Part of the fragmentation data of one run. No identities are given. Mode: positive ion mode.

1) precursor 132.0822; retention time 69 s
86.0800 (8),
117.0585 (22),
123.0752 (7),
132.0804 (100)

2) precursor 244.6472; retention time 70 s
84.0586 (73),
84.0792 (68),
98.0597 (100),
126.0544 (73),
147.1150 (81),
183.1490 (87),
217.1310 (83),
226.1564 (96),
227.1367 (86),
229.1206 (75)

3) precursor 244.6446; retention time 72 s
87.0991 (46),
103.0632 (45),
129.1010 (92),
146.0622 (56),
166.0955 (45),
201.1217 (66),
217.1184 (100),
218.1339 (54),
226.1533 (98),
243.1254 (88)

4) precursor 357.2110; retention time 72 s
133.0568 (20),
175.0836 (13),
199.1801 (22),
227.0955 (16),
227.1756 (28),
242.1496 (100),
244.1278 (23),
268.1650 (33),
294.1768 (16),
357.2097 (70)

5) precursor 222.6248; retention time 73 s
84.0447 (31),
102.0530 (13),
104.0496 (14),
130.0493 (100),
144.0626 (13),
163.1190 (16),
173.1297 (55),
174.1315 (17),
181.0963 (14),
201.1228 (21)

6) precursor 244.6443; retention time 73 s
104.0533 (81),
120.0818 (100),
129.1027 (39),
130.0895 (34),
132.0673 (46),
146.0606 (55),
147.0752 (44),
147.1163 (48),
183.1116 (39),
199.1227 (38)

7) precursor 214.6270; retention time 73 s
84.0828 (35),
98.0622 (40),
116.0727 (42),
130.0526 (100),
157.1268 (37),
157.1433 (47),
168.1033 (31),
169.1319 (48),
171.1132 (36),
186.1600 (42)

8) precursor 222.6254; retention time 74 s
84.0416 (27),
88.0378 (12),
130.0497 (100),
131.0489 (11),
147.0728 (13),
166.1194 (14),
173.1264 (41),
183.1492 (12),
201.0795 (12),
201.1252 (50)

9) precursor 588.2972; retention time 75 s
187.1041 (73),
202.0820 (38),
244.0902 (18),
244.1249 (20),
285.1179 (70),
286.1175 (16),
303.1274 (26),
402.1980 (100),
403.1898 (22),
588.2960 (67)

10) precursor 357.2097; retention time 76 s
116.0685 (22),
156.0755 (21),
164.0906 (18),
226.1178 (19),
227.0998 (25),
229.1152 (22),
242.1488 (100),
243.1398 (30),
268.1646 (29),
357.2092 (98)

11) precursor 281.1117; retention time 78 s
86.0964 (47),
116.0702 (52),
129.1017 (69),
143.1048 (52),
166.0748 (77),
175.0862 (61),
175.1200 (70),
199.0867 (49),
235.1052 (100),
244.1624 (53)

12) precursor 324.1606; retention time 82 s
86.0975 (40),
120.0779 (58),
166.0634 (43),
166.0802 (44),
183.1454 (43),
209.0943 (50),
229.1485 (47),
235.1125 (43),
272.1302 (100),
301.1617 (44)

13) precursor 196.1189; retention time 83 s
85.0866 (11),
94.0597 (9),
120.0813 (100),
121.0828 (21),
125.0583 (9),
138.0643 (12),
147.1087 (30),
150.9877 (10),
169.1346 (19),
178.0507 (8)

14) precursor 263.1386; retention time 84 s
86.0953 (4),
147.1105 (12),
157.1322 (32),
185.1284 (36),
188.0722 (5),
216.0827 (6),
226.1550 (5),
244.1649 (46),
245.1673 (9),
263.1389 (100)

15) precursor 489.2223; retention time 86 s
203.0977 (77),
229.1549 (68),
231.0968 (76),
244.1615 (67),
245.0727 (45),
260.1559 (47),
261.0895 (100),
262.1181 (45),
486.2493 (47),
487.2650 (67)

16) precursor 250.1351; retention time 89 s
86.0901 (31),
104.0541 (32),
110.0694 (34),
115.0873 (23),
120.0812 (100),
156.0744 (69),
195.1441 (24),
219.1455 (74),
220.1502 (46),
235.1188 (62)

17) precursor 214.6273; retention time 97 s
84.0446 (21),
102.0516 (7),
115.0860 (35),
130.0484 (100),
131.0503 (7),
157.1328 (16),
167.1269 (5),
183.1183 (6),
185.1247 (13),
199.1011 (12)

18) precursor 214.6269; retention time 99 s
84.0444 (27),
101.0715 (4),
115.0861 (25),
130.0491 (100),
131.0543 (8),
147.0780 (4),
157.1335 (14),
185.1268 (35),
186.1305 (3),
199.1085 (8)

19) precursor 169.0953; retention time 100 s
99.0554 (7),
113.0819 (6),
113.1071 (29),
114.1066 (6),
128.0646 (7),
141.1046 (34),
151.1160 (10),
152.0288 (6),
156.0731 (3),
169.0947 (100)

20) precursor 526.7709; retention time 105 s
110.0706 (33),
203.1008 (100),
223.1561 (28),
240.1311 (15),
244.1319 (26),
244.1662 (31),
251.1480 (31),
341.2160 (51),
525.2438 (15),
526.7678 (47)

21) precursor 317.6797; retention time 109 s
116.0686 (39),
129.1003 (33),
136.0749 (93),
148.0616 (34),
173.1280 (34),
201.1240 (37),
227.1021 (39),
228.1018 (30),
244.1259 (100),
292.1611 (32)

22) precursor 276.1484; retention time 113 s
110.0706 (21),
116.0697 (100),
117.0768 (5),
155.0902 (6),
231.0865 (3),
231.1135 (4),
248.1149 (5),
249.0962 (9),
260.1133 (5),
266.1237 (21)

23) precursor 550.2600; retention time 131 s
110.0713 (28),
173.1249 (20),
227.1115 (26),
234.1051 (24),
347.1895 (17),
532.2443 (34),
547.3049 (38),
548.2685 (17),
548.3102 (21),
550.2631 (100)

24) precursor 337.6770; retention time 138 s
130.0522 (9),
143.1154 (50),
147.0764 (10),
171.0815 (7),
171.1109 (35),
227.1027 (23),
233.1273 (20),
244.1275 (100),
245.1303 (15),
261.1259 (17)

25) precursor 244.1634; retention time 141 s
86.0961 (51),
91.9872 (10),
128.1042 (11),
130.0499 (13),
132.1009 (65),
133.0589 (14),
133.1043 (17),
197.1239 (100),
217.1238 (10),
225.0924 (15)

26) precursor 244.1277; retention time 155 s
110.0687 (35),
133.0452 (21),
147.0786 (13),
197.1208 (14),
198.1115 (14),
211.1387 (5),
215.1370 (14),
227.0796 (25),
244.1255 (100)

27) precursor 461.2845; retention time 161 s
110.0702 (10),
197.1258 (12),
223.1535 (17),
229.1517 (100),
230.1574 (14),
251.1483 (18),
263.1371 (21),
360.1871 (14),
459.2581 (38),
461.2820 (30)

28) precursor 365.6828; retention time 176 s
116.0698 (100),
147.1134 (29),
167.0795 (84),
200.1164 (32),
215.0813 (24),
217.1308 (37),
229.1540 (25),
244.1263 (25),
244.1608 (54),
245.1188 (29)

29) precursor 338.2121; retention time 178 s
86.0975 (4),
110.0715 (5),
116.0699 (100),
166.0612 (8),
215.1362 (9),
223.1603 (4),
229.1539 (5),
237.1315 (21),
251.1431 (4),
279.1440 (6)

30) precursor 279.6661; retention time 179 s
120.0802 (100),
121.0825 (11),
166.0845 (47),
167.1164 (12),
169.1334 (10),
171.1449 (38),
195.1078 (10),
197.1237 (11),
199.1416 (46),
263.1385 (23)

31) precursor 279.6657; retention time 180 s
120.0784 (100),
166.0858 (45),
167.1134 (26),
169.1331 (37),
171.1469 (82),
172.1532 (27),
182.1123 (27),
199.1392 (100),
200.1472 (23),
263.1323 (32)

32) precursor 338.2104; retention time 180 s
116.0687 (100),
117.0725 (6),
164.1197 (5),
166.0619 (18),
183.1520 (9),
220.1047 (7),
237.1317 (32),
238.1345 (6),
244.1634 (5),
251.1523 (14)

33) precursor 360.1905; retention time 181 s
116.0692 (14),
188.0677 (8),
195.1107 (7),
199.1739 (7),
201.1215 (10),
217.1006 (6),
245.1287 (6),
263.1326 (26),
271.1303 (5),
360.1896 (100)

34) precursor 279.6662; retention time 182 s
120.0784 (100),
166.0899 (63),
169.1325 (25),
171.1457 (31),
178.0831 (14),
197.1244 (22),
199.1453 (87),
206.1248 (14),
263.0960 (17),
263.1357 (32)

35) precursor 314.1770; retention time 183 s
86.0967 (12),
120.0805 (9),
217.1314 (100),
218.1342 (24),
229.1567 (10),
245.1254 (94),
246.1379 (22),
252.1352 (16),
284.1297 (14),
302.1426 (20)

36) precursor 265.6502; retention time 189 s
86.0962 (98),
91.0513 (23),
120.0791 (42),
127.0859 (72),
128.0827 (32),
132.0978 (36),
155.0791 (100),
156.0871 (27),
200.0916 (23),
217.1310 (27)

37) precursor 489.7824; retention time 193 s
116.0716 (16),
173.1264 (30),
198.1221 (10),
226.1175 (22),
229.1529 (76),
263.1377 (9),
326.2043 (100),
327.2097 (26),
340.1549 (28),
453.2466 (18)

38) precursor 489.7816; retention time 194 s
116.0703 (40),
173.1270 (23),
199.1422 (15),
203.0998 (50),
226.1159 (13),
229.1526 (70),
326.2064 (100),
327.2090 (24),
340.1588 (27),
453.2406 (15)

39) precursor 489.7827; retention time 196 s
116.0690 (26),
173.1269 (16),
201.1214 (19),
203.1002 (11),
226.1179 (16),
229.1504 (47),
326.2058 (100),
327.2094 (17),
340.1617 (20),
453.2475 (11)

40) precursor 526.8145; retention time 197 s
183.1471 (6),
199.1445 (5),
229.1532 (100),
230.1569 (12),
425.2106 (17),
425.7068 (9),
441.7653 (11),
442.2619 (5),
523.3264 (5),
526.8149 (89)

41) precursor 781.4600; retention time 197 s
215.1393 (34),
229.1549 (58),
230.1146 (25),
235.1205 (19),
245.1240 (27),
300.1522 (35),
455.2654 (18),
530.2969 (100),
531.2887 (34),
781.4566 (23)

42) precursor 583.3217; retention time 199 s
116.0711 (100),
136.0773 (33),
203.1050 (28),
229.1539 (88),
230.0824 (32),
230.1140 (94),
231.0963 (29),
245.1218 (35),
411.2121 (27),
495.2214 (27)

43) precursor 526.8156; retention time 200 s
116.0676 (12),
185.1255 (44),
185.1607 (20),
213.1603 (20),
229.1534 (100),
245.1886 (23),
284.1928 (55),
302.1513 (19),
344.2594 (12),
397.2762 (33)

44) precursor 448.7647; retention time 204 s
116.0697 (100),
120.0828 (24),
171.1490 (38),
199.1413 (73),
222.1279 (23),
227.1037 (30),
229.1481 (32),
230.1151 (23),
245.1222 (29),
375.2455 (31)

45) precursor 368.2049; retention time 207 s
116.0704 (100),
120.0797 (41),
136.0745 (13),
185.1683 (19),
213.1593 (14),
217.1346 (17),
229.1493 (49),
245.1248 (28),
265.1690 (30),
293.1560 (31)

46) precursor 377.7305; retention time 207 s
118.0823 (16),
169.1338 (14),
183.1089 (16),
197.1281 (24),
217.1402 (11),
229.1513 (100),
237.1699 (11),
245.1502 (14),
265.1640 (21),
376.2136 (25)

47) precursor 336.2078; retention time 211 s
86.0965 (35),
120.0798 (100),
126.0527 (16),
132.1017 (90),
167.1114 (16),
171.1492 (70),
199.1426 (48),
279.1621 (16),
296.1906 (19),
314.1825 (27)

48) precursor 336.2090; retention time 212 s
120.0797 (100),
132.1013 (54),
171.1485 (83),
195.1143 (28),
197.1282 (16),
199.1433 (43),
217.1325 (24),
245.1331 (29),
279.1729 (16),
296.1866 (16)

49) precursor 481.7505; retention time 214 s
120.0813 (100),
171.1134 (28),
217.1344 (34),
223.1081 (62),
227.1012 (29),
229.1551 (21),
244.1286 (18),
245.1245 (27),
268.1608 (15),
326.1672 (33)

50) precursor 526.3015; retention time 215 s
116.0733 (20),
158.0827 (15),
171.0929 (29),
215.1370 (34),
227.1505 (16),
229.1544 (48),
312.1654 (48),
395.2281 (36),
413.2161 (22),
526.3015 (100)

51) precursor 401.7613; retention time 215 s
116.0712 (10),
166.0610 (13),
211.1409 (10),
229.1525 (100),
251.1489 (48),
252.1499 (9),
261.1382 (9),
364.2388 (19),
376.1958 (21),
377.2054 (12)

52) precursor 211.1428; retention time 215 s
124.0786 (5),
149.0651 (10),
183.1546 (20),
194.1068 (6),
211.1405 (100)

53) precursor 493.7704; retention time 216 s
116.0685 (100),
229.1175 (7),
229.1500 (31),
235.1304 (9),
245.1347 (9),
254.1465 (7),
263.1385 (26),
266.1548 (8),
360.1877 (8),
383.2270 (10)

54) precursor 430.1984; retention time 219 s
86.0986 (15),
116.0738 (11),
174.0532 (12),
215.1493 (11),
227.1526 (22),
229.1509 (100),
298.1689 (15),
299.1019 (57),
300.1058 (12),
430.1948 (42)

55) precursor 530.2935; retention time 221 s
116.0670 (18),
120.0792 (18),
155.0786 (17),
215.1374 (52),
229.1514 (100),
230.1547 (15),
244.1270 (17),
245.1055 (11),
328.2193 (12),
530.2970 (50)

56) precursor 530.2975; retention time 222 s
116.0688 (19),
120.0819 (15),
215.1362 (64),
229.1516 (100),
230.1600 (23),
244.1311 (13),
245.1261 (21),
328.2180 (14),
376.2261 (18),
530.2981 (82)

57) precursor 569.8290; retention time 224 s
199.1093 (17),
199.1428 (34),
217.1334 (20),
226.1175 (19),
229.1542 (100),
244.1429 (19),
245.1159 (75),
312.2188 (17),
358.1962 (21),
455.2604 (22)

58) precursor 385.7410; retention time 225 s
120.0786 (100),
132.1010 (74),
171.1528 (26),
195.1141 (27),
199.1435 (88),
296.2001 (23),
298.2091 (47),
342.1808 (45),
343.1890 (26),
376.2188 (40)

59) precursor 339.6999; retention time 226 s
86.0992 (11),
116.0213 (13),
116.0715 (100),
172.1161 (11),
193.1293 (13),
195.0908 (18),
197.0782 (12),
212.1151 (77),
293.1872 (15),
325.2023 (36)

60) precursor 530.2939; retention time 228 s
116.0750 (8),
154.0797 (8),
181.1713 (7),
229.1021 (8),
229.1524 (100),
230.1601 (9),
237.1053 (7),
244.1302 (16),
273.1159 (9),
530.2928 (32)

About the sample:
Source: Staphylococcus capitis
Acquired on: maXis
Study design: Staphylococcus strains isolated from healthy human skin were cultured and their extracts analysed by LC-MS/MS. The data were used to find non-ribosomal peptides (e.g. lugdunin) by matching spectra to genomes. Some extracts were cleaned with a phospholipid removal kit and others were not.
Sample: medium: Tryptic Soy Broth; extract: methanol; setting: healthy human skin isolate; material: bacterial culture supernatant extract
Project: Staphylococcus healthy skin isolates
